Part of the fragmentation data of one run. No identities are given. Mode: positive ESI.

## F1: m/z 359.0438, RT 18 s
Peak m/z  relative abundance
62.9825  8
132.0032  9
134.0189  4
138.0526  4
146.0188  4
199.9906  18
204.0243  13
255.0327  8
257.0483  8
269.0484  51
287.0588  16
301.0382  14
315.0538  5
359.0436  100

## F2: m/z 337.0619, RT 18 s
Peak m/z  relative abundance
80.9485  6
132.0033  15
138.0526  7
146.0189  5
175.0454  8
178.0087  5
203.0766  14
204.0243  27
217.0558  6
221.0873  5
233.0509  6
247.0664  6
279.0562  16
337.0618  100

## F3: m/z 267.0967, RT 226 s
Peak m/z  relative abundance
81.0705  6
100.0730  3
201.8394  4
244.0943  15
267.0969  100

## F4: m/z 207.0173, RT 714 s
Peak m/z  relative abundance
115.9643  100
116.9720  7
133.9746  46
156.9905  6
165.9909  8
184.0014  13

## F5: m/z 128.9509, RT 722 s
Peak m/z  relative abundance
59.9310  19
69.9343  3
77.0018  12
85.0074  62
86.0070  100
94.0126  7
95.0122  9
111.9687  24
118.9676  18
122.0194  58
123.9660  3

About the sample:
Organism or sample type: Homo sapiens
Mass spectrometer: Q Exactive
Sample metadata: material: blood plasma; clinical group: Alzheimer's disease or chronic illness; extract: methanol-water (4:1); method: C18 reverse phase, positive mode, Q Exactive
Project: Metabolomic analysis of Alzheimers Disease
